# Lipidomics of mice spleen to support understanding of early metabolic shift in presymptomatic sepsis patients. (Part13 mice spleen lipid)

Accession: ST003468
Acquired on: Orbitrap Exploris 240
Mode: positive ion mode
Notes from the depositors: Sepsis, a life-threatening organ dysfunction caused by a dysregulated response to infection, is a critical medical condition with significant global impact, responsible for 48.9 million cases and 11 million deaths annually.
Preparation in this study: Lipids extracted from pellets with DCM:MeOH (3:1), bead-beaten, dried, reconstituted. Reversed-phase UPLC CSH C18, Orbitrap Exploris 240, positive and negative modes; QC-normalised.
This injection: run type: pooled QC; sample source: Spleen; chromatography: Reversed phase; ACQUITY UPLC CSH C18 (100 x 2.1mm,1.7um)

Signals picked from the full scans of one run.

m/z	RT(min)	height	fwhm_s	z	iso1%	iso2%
223.064	2.93	2.9e7	5	-	-	-
656.226	2.93	2.9e7	5	1	65	47
611.168	2.93	2.1e7	5	1	56	45
445.120	2.93	1.2e7	5	1	46	26
593.158	2.93	1.2e7	4	1	56	37
649.124	2.93	7.6e6	5	1	56	49
355.070	2.93	6.8e6	4	1	31	21
670.242	2.93	5.7e6	5	1	56	45
389.112	2.93	3.9e6	4	1	27	13
224.062	2.93	3.7e6	5	-	-	-
225.061	2.93	3.1e6	5	-	-	-
225.043	2.93	2.0e6	4	-	-	-
241.074	2.93	1.9e6	5	-	-	-
202.078	2.94	1.3e7	4	1	9	-
633.150	2.94	3.3e6	5	-	-	-
203.086	2.94	2.5e6	4	-	-	-
684.258	2.94	2.4e6	4	1	49	36
747.592	3.02	2.8e6	3	1	43	11
588.418	3.03	2.4e6	4	1	40	8
515.329	3.03	2.0e6	3	1	32	8
381.298	3.15	2.8e7	3	1	23	3
742.637	3.15	1.5e7	5	1	43	12
747.592	3.15	9.1e6	6	1	47	12
801.576	3.15	7.8e6	4	1	52	14
739.606	3.15	5.3e6	3	1	38	-
557.443	3.15	4.6e6	3	2	70	-
443.268	3.15	3.5e6	6	1	28	3
359.316	3.15	2.6e6	4	1	22	-
341.305	3.15	2.2e6	4	1	26	-
736.597	3.15	2.1e6	3	2	91	-
746.595	3.15	2.1e6	6	-	-	-
741.640	3.16	3.3e6	5	-	-	-
769.574	3.16	2.8e6	5	1	45	10
763.566	3.16	2.7e6	6	1	46	13
614.143	3.20	2.3e6	4	1	59	43
445.120	3.24	1.7e7	4	1	41	25
522.204	3.24	1.3e7	4	1	47	29
554.176	3.27	3.0e6	3	1	48	34
519.139	3.27	2.0e6	4	1	50	31
468.441	3.28	5.9e7	4	1	33	5
371.316	3.33	4.4e7	3	1	24	3
430.389	3.33	3.7e6	4	1	29	5
393.298	3.34	1.6e7	4	1	23	3
444.405	3.34	7.8e6	3	1	31	6
259.190	3.34	6.7e6	3	1	14	2
416.373	3.34	6.3e6	4	1	28	5
409.272	3.34	4.0e6	3	1	25	7
763.606	3.34	2.2e6	3	1	50	15
371.101	3.44	4.5e6	4	1	31	17
478.178	3.44	3.8e6	4	1	41	27
723.588	3.45	7.5e6	3	1	46	12
362.298	3.45	6.2e6	3	2	44	-
630.172	3.46	2.7e6	3	1	55	42
546.407	3.56	2.8e6	4	1	39	8
368.425	3.57	4.0e6	4	1	26	4
566.176	3.57	2.3e6	4	1	52	32
538.145	3.58	2.6e7	3	1	50	33
521.118	3.58	2.1e7	4	1	46	31
723.588	3.64	4.8e6	4	1	47	11
362.298	3.64	2.5e6	4	2	47	-
532.391	3.69	3.4e7	4	1	36	7
459.302	3.69	9.5e6	4	1	31	4
476.329	3.69	9.1e6	4	1	31	4
504.360	3.69	8.2e6	4	1	35	5
518.376	3.69	4.2e6	4	1	32	7
481.284	3.69	2.1e6	4	1	30	-
540.426	3.73	2.4e7	4	1	35	7
884.544	3.74	2.1e6	3	1	33	-
702.214	3.75	7.4e8	4	1	65	51
730.245	3.75	3.5e7	4	1	63	46
667.177	3.75	1.1e7	3	-	-	-
758.276	3.75	9.8e6	4	1	78	54
445.120	3.75	9.5e6	4	1	44	33
685.187	3.75	8.5e6	4	1	57	54
723.142	3.75	8.3e6	5	1	67	60
744.262	3.75	7.6e6	5	1	73	52
668.177	3.75	7.5e6	4	1	66	24
371.101	3.75	7.0e6	4	1	34	31
707.169	3.75	4.8e6	3	1	59	39
223.064	3.75	4.3e6	5	-	-	-
315.093	3.75	3.8e6	4	1	20	-
355.070	3.75	3.7e6	3	1	20	-
297.083	3.75	2.3e6	5	-	-	-
704.293	3.75	2.2e6	4	-	-	-
299.062	3.75	2.1e6	4	-	-	-
202.078	3.76	1.4e7	5	1	14	-
203.086	3.76	3.6e6	3	-	-	-
429.089	3.76	2.8e6	4	1	38	-
595.156	3.76	2.3e6	5	1	46	-
593.158	3.77	5.2e6	5	-	-	-
594.158	3.77	3.4e6	5	-	-	-
628.195	3.78	2.7e6	6	-	-	-
572.422	3.84	3.3e6	6	1	38	-
338.342	3.92	2.5e6	4	1	22	-
340.394	3.94	2.9e6	4	1	25	3
667.177	4.12	2.4e6	5	1	61	46
596.223	4.16	4.0e7	4	1	54	36
519.139	4.16	5.3e6	4	1	51	34
503.887	4.18	3.7e6	4	2	66	-
624.255	4.18	2.2e6	4	1	52	30
